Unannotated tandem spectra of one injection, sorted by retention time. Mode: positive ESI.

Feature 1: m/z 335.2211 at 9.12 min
m/z	abundance
81.0702	16
95.0856	14
109.1013	13
133.1015	14
201.1276	13
219.1387	13
243.1376	17
261.1480	18
317.2110	23
335.2215	100

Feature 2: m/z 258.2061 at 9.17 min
m/z	abundance
81.0701	9
83.0857	7
95.0856	7
107.0855	6
121.1013	5
163.1483	19
173.1326	8
180.1748	22
181.1589	9
226.1804	100

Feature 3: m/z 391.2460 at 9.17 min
m/z	abundance
149.0235	95
167.0334	11
247.1682	7
265.1783	7
391.2472	100

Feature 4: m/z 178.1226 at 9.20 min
m/z	abundance
91.0543	12
119.0492	41
178.1227	100

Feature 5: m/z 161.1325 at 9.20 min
m/z	abundance
91.0543	31
105.0699	25
119.0856	34
133.1012	28
161.1326	100

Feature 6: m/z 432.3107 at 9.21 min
m/z	abundance
91.0546	7
93.0700	9
95.0855	9
119.0856	50
147.1169	18
171.1170	6
244.1701	6
396.2898	100
414.3004	9
432.3115	27

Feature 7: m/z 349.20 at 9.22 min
m/z	abundance
95.0855	27
107.0854	25
119.0856	30
123.1167	35
153.0547	44
161.1325	23
285.1846	27
313.1792	32
331.1900	34
349.1981	100

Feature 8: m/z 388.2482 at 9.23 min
m/z	abundance
93.0700	13
134.0963	11
135.0804	10
147.0807	10
152.1071	100
159.1167	7
162.0917	14
177.1271	9
180.1019	95
356.2253	14

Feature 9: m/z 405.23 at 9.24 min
m/z	abundance
81.0697	4
107.0849	4
121.0653	4
121.1010	4
123.0809	4
135.1163	5
332.3203	4
358.9271	4
369.2044	4
405.2241	100

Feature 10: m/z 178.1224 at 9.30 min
m/z	abundance
91.0542	12
119.0492	41
178.1226	100

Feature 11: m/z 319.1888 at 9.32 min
m/z	abundance
81.0700	7
95.0857	14
107.0856	7
145.1010	16
173.1323	13
199.1467	6
273.1835	13
301.1789	21
301.2141	12
319.1877	100

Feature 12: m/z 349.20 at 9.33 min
m/z	abundance
95.0854	23
119.0857	22
121.1010	13
145.1008	12
197.1325	13
257.1535	12
271.1688	11
285.1838	12
331.1894	32
349.1982	100

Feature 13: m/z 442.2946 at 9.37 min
m/z	abundance
93.0699	38
105.0699	57
107.0856	49
119.0855	36
133.1011	82
145.1011	63
157.1014	42
171.1166	73
185.1324	34
187.1479	100

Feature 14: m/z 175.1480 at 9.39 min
m/z	abundance
81.0699	15
87.0441	8
91.0543	20
93.0697	8
95.0853	17
105.0702	25
119.0857	41
133.1012	36
147.1169	24
175.1481	100

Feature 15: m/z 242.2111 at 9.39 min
m/z	abundance
81.0700	11
83.0855	9
93.0700	7
95.0855	23
109.1012	15
133.1012	8
175.1482	13
210.1851	29
225.1855	10
242.2114	100

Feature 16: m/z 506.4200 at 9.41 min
m/z	abundance
84.0810	6
362.3059	7
452.3882	5
470.3984	23
488.4097	100
506.4203	99

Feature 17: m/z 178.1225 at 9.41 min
m/z	abundance
91.0542	12
119.0492	43
178.1226	100

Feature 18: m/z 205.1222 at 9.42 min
m/z	abundance
121.0648	21
145.1012	21
147.0803	13
159.0809	36
159.1168	22
163.0753	11
163.1121	10
172.0885	11
187.1125	16
205.1223	100

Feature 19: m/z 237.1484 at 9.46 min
m/z	abundance
99.0442	16
121.1013	37
133.1012	39
149.1324	22
173.1325	100
177.1273	51
191.1430	33
201.1270	16
219.1380	71
237.1484	98

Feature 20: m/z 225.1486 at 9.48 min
m/z	abundance
107.0857	26
121.1014	15
123.0804	24
124.0870	19
125.0710	18
125.0961	18
147.1169	27
165.1278	21
207.1382	100
225.1492	18

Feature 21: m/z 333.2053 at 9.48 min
m/z	abundance
95.0854	18
105.0339	10
107.0854	15
119.0856	12
133.1010	7
157.1014	12
159.1171	7
297.1842	11
315.1944	14
333.2037	100

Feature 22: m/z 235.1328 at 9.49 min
m/z	abundance
119.0857	7
161.0595	12
170.9576	4
175.1478	4
179.0703	58
179.1064	9
189.1275	9
189.1629	4
217.1236	15
235.1329	100

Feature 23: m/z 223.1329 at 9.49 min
m/z	abundance
93.0700	8
121.0648	59
121.1010	9
145.1012	12
149.0231	17
153.0548	37
163.1119	26
167.0702	100
205.1224	15
223.1331	44

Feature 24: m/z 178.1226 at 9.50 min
m/z	abundance
91.0543	12
119.0492	42
178.1227	100

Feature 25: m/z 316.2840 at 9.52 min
m/z	abundance
81.0701	98
83.0857	73
95.0856	100
97.1012	78
109.1012	66
123.1169	41
245.2263	73
263.2367	69
298.2735	39
299.2576	39

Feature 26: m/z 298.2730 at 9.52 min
m/z	abundance
81.0701	100
83.0857	77
95.0856	97
97.1012	81
109.1013	60
123.1169	37
155.1430	40
245.2263	65
263.2370	52
298.2733	56

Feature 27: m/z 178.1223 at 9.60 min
m/z	abundance
91.0542	12
119.0492	41
178.1226	100

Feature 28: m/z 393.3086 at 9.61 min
m/z	abundance
126.0525	40
268.2632	24
290.2451	42
335.3029	51
393.3086	100

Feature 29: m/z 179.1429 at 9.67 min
m/z	abundance
81.0700	16
93.0699	18
95.0855	33
105.0699	18
119.0855	36
121.1012	14
133.1012	22
135.1168	31
161.1325	89
179.1427	100

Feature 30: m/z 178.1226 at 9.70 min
m/z	abundance
91.0543	12
119.0492	41
178.1226	100

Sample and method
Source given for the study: environmental samples
Mass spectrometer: Q Exactive
Material: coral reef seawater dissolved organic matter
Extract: PPL solid phase extraction
Setting: coral reef
Project: Coral Reef DOM - HRAMP
